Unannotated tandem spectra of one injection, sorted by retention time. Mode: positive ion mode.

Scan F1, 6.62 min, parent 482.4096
>20%:
313.2748 465.3788 104.1063 341.3018 184.0717 480.3500 125.0002 283.1363 133.0876 283.1778 471.7891 480.3009 464.2978 345.2466

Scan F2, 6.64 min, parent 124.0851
>20%:
124.0873
<20%:
80.1326

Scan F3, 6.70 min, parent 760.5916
>20%:
184.0736 760.5816
<20%:
185.0745 125.0004 757.5608

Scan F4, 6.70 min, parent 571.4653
>20%:
371.2287 133.0851 89.0582 553.4337 195.9698 310.1836 313.2741 370.9689 567.0189
<20%:
140.0722 203.1845 513.1866 149.0796 163.0292

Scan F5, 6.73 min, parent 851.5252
>20%:
851.5366
<20%:
806.5454 805.5443 848.5622 146.9865 164.9980 87.0329 104.1120 756.5331 184.0710 357.2360 238.2169 356.6816 588.8190

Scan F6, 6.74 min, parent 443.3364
>20%:
443.3336
<20%:
377.2709 378.2770 352.1349 139.0706 441.2413 300.2722 152.8934 181.0962 292.9851 160.1082 369.2876 426.2347 140.0439

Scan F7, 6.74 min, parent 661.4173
>20%:
661.4138
<20%:
589.3569 590.3646 476.2745 522.5289 524.4980 277.1538 186.0384 548.3251 133.0847 350.2171 343.3364 222.1050 459.2670

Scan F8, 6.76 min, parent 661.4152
>20%:
661.4162
<20%:
277.1574 589.3713 263.1367 522.5182 222.1111 335.1942 136.9754 462.2775 377.2095 523.4576 168.1011 476.2738 435.2489

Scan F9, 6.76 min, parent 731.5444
>20%:
184.0733 377.2678 378.2691
<20%:
185.0755 379.2721 125.0025

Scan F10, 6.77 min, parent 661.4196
>20%:
661.4172 524.5089
<20%:
222.1078 589.3675 349.2106 522.5327 299.2639 277.1566 476.2805 335.2115 436.3004 643.3250 590.3700 144.0128

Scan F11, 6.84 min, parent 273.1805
>20%:
273.1808
<20%:
230.1472 271.3283 146.9978 240.1105 161.0590 198.0683 215.1292 231.2196 230.9927 248.2212 257.2221 155.0826 129.0694

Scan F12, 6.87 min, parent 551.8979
>20%:
215.1468 117.0889 186.1233 99.0611 256.2653 175.1279 321.2059 339.2760 544.8908 549.2364 140.0649 299.7294 383.3410 485.1187

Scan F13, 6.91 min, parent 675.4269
>20%:
675.4343 184.0740 538.5217 536.5458 537.5374 537.4834
<20%:
277.1536 603.3611 538.4818 146.9803 340.3212 137.1273 312.2815 638.9098

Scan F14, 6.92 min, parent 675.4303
>20%:
675.4290 538.5191 536.5435 184.0730
<20%:
603.3718 476.2780 537.4928 538.4828 98.9876 312.2996 537.5335 349.2225 267.2937 490.3079

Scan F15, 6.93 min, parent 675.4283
>20%:
675.4295 536.5422 538.5084
<20%:
184.0723 476.2719 603.3752 536.4927 236.1310 377.1999 451.0034 491.2760 335.1946 536.5925 537.4858

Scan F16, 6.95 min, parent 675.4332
>20%:
675.4260 536.5394
<20%:
537.4883 538.5040 184.0790 537.5360 548.3306 476.2651 299.2641 673.5224 187.1402 262.2669 277.1532 298.2894

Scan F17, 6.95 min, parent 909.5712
>20%:
909.5728
<20%:
863.5590 906.6310 296.1852 317.0660 262.0153 805.5229 864.5433 286.9869 327.0426 905.4186 253.0079 907.1255 591.6758

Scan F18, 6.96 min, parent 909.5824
>20%:
909.5760
<20%:
905.6177 87.0428 864.5882 762.4915 283.0147 643.2358 863.5531 261.1689 203.1266 582.2684 629.5609 702.9279 284.1592

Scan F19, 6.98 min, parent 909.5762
>20%:
909.5795
<20%:
906.6022 863.5844 87.0449 905.6229 762.4953 905.6547 283.0240 842.5189 907.8825 907.0923 884.3423 189.9244 205.0848

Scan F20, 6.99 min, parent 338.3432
>20%:
338.3480 321.3181 83.0832 303.3008
<20%:
145.1044 128.9516 128.1086 156.1356 248.1937 103.0424 265.1884 336.1783 80.9467 131.0862

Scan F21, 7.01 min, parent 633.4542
>20%:
633.4562 494.4919
<20%:
264.2708 594.4616 213.1296 169.0749 77.9232 214.0678 175.9833 465.2979 547.9130 328.2926 345.1157 270.1147

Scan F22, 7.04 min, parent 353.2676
>20%:
353.2667 351.2248
<20%:
331.3026 230.1335 181.1564 349.3210 168.0381 337.1084 89.0454 90.9772 195.0643 338.3448 298.1580 123.1000

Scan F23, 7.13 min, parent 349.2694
>20%:
349.2689
<20%:
305.1190 93.0679 232.0693 263.9894 335.0781 112.9945 151.0928 203.1104 225.0465 233.0277 333.2680 264.7880 231.0475

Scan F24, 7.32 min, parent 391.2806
>20%:
391.2835
<20%:
178.0692 111.0388 389.2545 83.0819 338.9172 337.1017 152.9756 233.1548 252.0541 331.1992 155.0161 345.8815 205.9636

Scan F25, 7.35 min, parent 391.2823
>20%:
391.2827
<20%:
389.2513 389.1993 114.0625 264.2600 223.0562 388.1557 96.0547 160.0741 225.0417 229.1212 167.0329 255.2005 137.0915

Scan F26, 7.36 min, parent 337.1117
>20%:
321.3248 179.1005 151.0943 279.1494 287.7773 233.1129 335.1938 326.9157 327.9035

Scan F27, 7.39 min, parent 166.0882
>20%:
124.0855
<20%:
151.0110 82.0268 123.0902 106.0381 125.0807 148.0863 126.0764 107.0471

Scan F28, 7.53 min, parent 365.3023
>20%:
365.3049
<20%:
184.0701 363.2884 86.0972 89.0620 151.0725 153.0201 277.0523 207.0633 157.0857 226.9545 203.1063 133.1020 235.1313

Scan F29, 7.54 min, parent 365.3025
>20%:
365.3063 363.2836
<20%:
264.2656 363.1767 217.0037 226.9460 213.9909 109.0917 236.2413 337.1432 123.0450 318.6932 184.0709 253.9670

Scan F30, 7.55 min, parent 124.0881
>20%:
124.0864
<20%:
83.0610 84.0439

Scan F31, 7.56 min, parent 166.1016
>20%:
124.0871 166.0979
<20%:
83.0596 125.0852 148.0804 81.0466 151.0146 122.0710 85.0373 107.0596 123.0921

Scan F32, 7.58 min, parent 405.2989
>20%:
405.2969
<20%:
360.3233 184.0732 306.1595 85.9091 161.1376 340.2237 334.6814 403.3543 303.2255 149.0220 97.0620 125.0563 313.1311

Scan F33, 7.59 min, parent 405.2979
>20%:
405.2964
<20%:
361.3445 360.3260 93.0736 344.2619 286.1665 179.0555 360.8207 403.2838 153.0851 121.0968 339.1823 363.0409 245.1372

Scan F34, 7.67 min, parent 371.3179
>20%:
265.2533 283.2687 89.0586 83.0839
<20%:
95.0835 153.1265 135.1171 195.1732 111.0780 247.2451 157.1280 171.1391 335.2946 369.1968

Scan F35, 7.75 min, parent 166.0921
>20%:
124.0872
<20%:
125.0849 83.0574 148.0675 150.0630

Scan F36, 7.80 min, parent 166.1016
>20%:
124.0852
<20%:
84.0473 125.0873 107.0608 123.0927 147.0938 114.9481 149.0789 125.1659 133.0860 148.0830

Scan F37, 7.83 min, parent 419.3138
>20%:
419.3167 417.2578 303.2308
<20%:
268.9637 331.1703 353.0516 355.1915 352.8954 304.2255 158.9648 183.9739 216.9116 361.3326 147.0081

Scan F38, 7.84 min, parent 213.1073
>20%:
195.1189 169.0604 151.9891

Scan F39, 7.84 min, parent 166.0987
>20%:
166.0967 124.0860
<20%:
125.0904 149.0712 148.0856 148.1136 151.0088 110.0722

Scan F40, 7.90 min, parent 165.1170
>20%:
124.0865
<20%:
148.0824 107.0595 79.9473 83.0389 124.0494 125.0556 125.0834 119.9707

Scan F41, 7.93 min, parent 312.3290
>20%:
312.3264
<20%:
270.2844 271.2789 275.1293 143.1435 168.0394 85.1026 195.0130 253.2746 85.0831 234.1092 100.0848 126.0327 174.1041

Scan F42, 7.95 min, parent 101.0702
>20%:
101.0702
<20%:
83.0514

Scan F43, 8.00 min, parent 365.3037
>20%:
365.3049 226.9530
<20%:
184.0726 363.3384 265.2871 90.9718 82.9448 89.0611 363.2900 219.0598 363.1586 307.1902 163.0001 252.8750

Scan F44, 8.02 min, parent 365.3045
>20%:
184.8878 108.9991 82.9510 184.0731 124.0848 256.9405 96.0900 195.0592 243.1198 250.8882 307.1443 167.1456 349.2544 226.9556

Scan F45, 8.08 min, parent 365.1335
>20%:
365.1374 158.9664
<20%:
264.2702 90.9749 363.2442 309.1851 363.1473 223.1608 280.8196 107.0847 252.8875 184.0756 237.1099 295.1629

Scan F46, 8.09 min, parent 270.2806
>20%:
270.2805
<20%:
230.1403 135.0028 84.0789 229.2177 188.0968 186.1108 175.0979 231.1253

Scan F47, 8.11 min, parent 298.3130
>20%:
298.3139 184.8911
<20%:
102.0917 122.0802 239.0918 237.2276 279.2444 190.0987 195.0137 192.8823 225.1051 185.8915 240.9644 244.1181

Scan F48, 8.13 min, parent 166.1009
>20%:
166.0974 124.0871
<20%:
125.0738 81.0398 125.0907 149.0377 94.0423 81.0249 107.9694

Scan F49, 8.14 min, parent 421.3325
>20%:
421.3282
<20%:
163.1369 216.9278 268.1937 184.8851 419.2428 406.3138 336.3369 142.1014 226.9602 141.0588 87.0406 237.0487 253.1087

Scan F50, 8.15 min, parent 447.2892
>20%:
447.2955 187.0370
<20%:
445.2426 232.1386 389.1882 188.0397 315.1348 445.3250 321.9361 158.9694 406.2856 171.0336 331.9449 164.9280

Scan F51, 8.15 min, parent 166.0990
>20%:
166.0982 124.0872
<20%:
120.0859 107.0565 123.0835 121.1022 148.0889 164.1338 164.0961 83.0601

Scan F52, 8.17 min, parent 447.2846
>20%:
447.2863 187.0383 445.2469
<20%:
445.3031 355.1601 283.1991 197.1355 97.0721 188.0506 445.3542 381.3617 299.0811 190.0558 195.9722

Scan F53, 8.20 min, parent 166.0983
>20%:
124.0864 166.0980
<20%:
123.0923 125.0819 107.0576

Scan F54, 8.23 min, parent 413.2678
>20%:
413.2712
<20%:
411.1934 325.1538 137.1312 130.0893 216.9208 285.9975 179.0687 83.0877 411.3636 87.9774 109.0999 123.0367 342.7743

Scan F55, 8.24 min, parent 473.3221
>20%:
473.3216 361.1939 305.1346 249.0688 471.3383 417.2503 362.2010
<20%:
418.2698 471.2949 147.1217 417.1961 445.2265 306.1394 173.0351

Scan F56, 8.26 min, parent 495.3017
>20%:
495.3030 87.0455
<20%:
244.8562 209.0776 155.1520 452.3190 309.8284 158.9537 240.2525 493.2424 338.1113 184.8939 261.1701 264.1128

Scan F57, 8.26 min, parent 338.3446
>20%:
142.1237 321.3257 128.1158 184.1726 162.1109 336.2043 111.0758 304.3112 248.8967 83.0859 167.1443 303.2994 303.3263 268.2547

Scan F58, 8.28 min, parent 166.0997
>20%:
166.0999 124.0879
<20%:
125.0740 109.0515 107.0604 123.0901

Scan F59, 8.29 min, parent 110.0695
>20%:
110.0727
<20%:
106.0151 88.0052 100.0193 93.0452 98.0082

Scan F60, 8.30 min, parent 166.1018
>20%:
124.0873
<20%:
148.0888 125.0835 125.0695 84.0452 105.0680 147.0841

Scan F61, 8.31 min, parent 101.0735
>20%:
101.0708
<20%:
83.0862

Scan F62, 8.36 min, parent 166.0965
>20%:
166.0982 124.0872
<20%:
125.0836 84.0463 124.0426 151.1258 83.0627 107.0523 150.0697 148.0848 149.0843 81.0424 147.0941

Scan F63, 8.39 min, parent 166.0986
>20%:
166.0989 124.0883
<20%:
125.0898 148.0861 109.0824 89.8688 81.0489 85.0711 93.0473

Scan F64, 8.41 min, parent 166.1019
>20%:
166.0997 124.0877
<20%:
149.0731 125.0926 125.0726 148.0916 135.0890

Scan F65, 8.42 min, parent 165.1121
>20%:
124.0898 148.0899
<20%:
165.1081 108.0103 120.0081 123.0766 120.1018 126.0775 147.0578 107.0556 116.9709

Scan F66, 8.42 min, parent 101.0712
>20%:
101.0714
<20%:
83.0867

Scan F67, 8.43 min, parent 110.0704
>20%:
110.0737
<20%:
88.0056 97.0145 79.0009 82.0709

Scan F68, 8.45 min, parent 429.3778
>20%:
429.3779 226.9563 427.3076 158.9695 90.9765
<20%:
109.1025 135.0816 233.0315 414.9752 336.3248 191.0737 227.9175 412.4671 135.1177

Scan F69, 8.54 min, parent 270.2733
>20%:
230.1429 184.8916 231.1416 149.0654 246.9491 148.0888 192.0741 108.8494 229.1261 245.1224 264.9929

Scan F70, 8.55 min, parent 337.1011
>20%:
337.1031
<20%:
133.0784 335.1908 335.2272 126.0276 214.0979 335.1532 125.1003 325.1216 181.0257 252.8788 319.1740 311.2238 335.3056

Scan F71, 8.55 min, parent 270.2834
>20%:
230.1402 231.1419 148.0905 97.0624 86.1036 187.1261 235.1731 189.0841 235.1580 252.1467

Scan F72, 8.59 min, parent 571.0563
>20%:
571.0565 186.1240
<20%:
247.8347 336.9271 335.1824 81.0298 470.0419 117.0903 210.0919 568.8690 273.1971 514.9339 568.4523 568.5590

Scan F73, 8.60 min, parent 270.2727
>20%:
230.1406 113.1238 228.1483 172.0930 187.0955 226.9488 170.0845 226.1572 231.1349
<20%:
182.8775 202.9021 228.9461 254.1463 186.1006

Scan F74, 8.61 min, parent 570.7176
>20%:
570.7209 81.0313
<20%:
300.2929 284.9550 567.3489 509.2010 484.1576 295.8956 138.0679 273.1888 89.0621 119.0271 568.5664 179.0797

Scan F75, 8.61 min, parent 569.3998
>20%:
215.1505 300.2869 226.9553 285.2326 339.2829 186.1251 247.8492 429.2845 81.0306 90.9747 175.1302 262.1905 505.7621 117.0887

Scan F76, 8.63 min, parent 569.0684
>20%:
215.1465 81.0308 549.4855 282.2834 117.0887 337.1176 566.5799 176.1349 352.8097 487.3166 525.1611 566.5447 566.3398 186.1259

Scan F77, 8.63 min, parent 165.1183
>20%:
124.0876
<20%:
125.0857 107.0607 84.0433 148.0724 150.0691 83.0466 85.0392 122.0818 123.0938 121.0263

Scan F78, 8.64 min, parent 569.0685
>20%:
117.0916 247.8349 273.1929 285.2407 502.1342 565.5096 157.1037 226.9441 93.0721 81.0281 186.1280 374.9734 310.3166 532.3665

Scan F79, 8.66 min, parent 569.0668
>20%:
117.0888 311.3135 563.3806 184.8864 253.1436 244.1691 566.5775 175.1316 294.9407 157.1081 567.5534 325.8812 287.1956 352.8044

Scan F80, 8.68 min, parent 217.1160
>20%:
80.9512 90.9766 200.0709 175.0892 134.0597 100.0752 171.0982

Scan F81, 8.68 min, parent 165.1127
>20%:
124.0859 165.1118
<20%:
148.0891 107.0598 83.0586 125.0732 147.0896 120.0359

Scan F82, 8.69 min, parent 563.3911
>20%:
561.3226
<20%:
310.3082 560.5356 282.2806 515.3182 158.9622 273.1822 560.3865 340.2075 542.2714 81.0312 185.8890 488.4790 226.9537

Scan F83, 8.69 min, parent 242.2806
>20%:
242.2807
<20%:
152.9472 203.1041 170.0412 85.1001 225.1310 202.1021 215.0924 174.1013 174.1265 219.9846

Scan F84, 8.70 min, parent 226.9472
>20%:
90.9757
<20%:
158.9667 118.9656 126.0686 128.9585 179.9349 90.8942 226.9493

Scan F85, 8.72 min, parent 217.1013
>20%:
90.9764 80.9473 174.1082 109.0732 158.0555 132.0571
<20%:
215.0824 176.9529

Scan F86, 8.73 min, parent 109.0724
>20%:
109.0775
<20%:
108.0746 109.0546 109.5157

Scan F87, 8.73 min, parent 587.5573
>20%:
216.9227 244.9682 293.1032 472.7456 243.1430 117.0903 157.1177 302.2109 347.7384 354.8040 585.4737 284.8230 546.6295 247.8288

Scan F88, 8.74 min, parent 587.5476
>20%:
587.5450
<20%:
117.0888 558.0142 244.1616 586.0466 494.9128 305.8642 352.8016 585.5225 351.2246 81.0671 384.7714 516.3251 553.3635

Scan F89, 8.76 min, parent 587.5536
>20%:
587.5479
<20%:
186.1255 215.1458 81.0293 175.1297 247.8300 244.1611 389.2546 273.6955 115.0748 331.2061 547.4227 494.7407 216.9263

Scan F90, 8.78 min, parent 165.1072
>20%:
124.0856 165.1097
<20%:
107.0620 123.0944 145.0280 125.0702 148.0851 83.0578

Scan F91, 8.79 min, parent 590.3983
>20%:
587.5490 590.3987 588.5547
<20%:
117.0900 184.8885 81.0315 186.1220 175.1349 273.1937 588.3805 233.1737 267.1745 247.8347 588.8849

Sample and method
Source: Homo sapiens
Acquired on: impact
Sample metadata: extract: ethanol-water (9:1); method: C18 reverse phase, ESI positive, Maxis Impact HD; material: feces; time: day 0; clinical group: healthy
Project: Malawi Legume Study
Tags: Stool, metabolomics
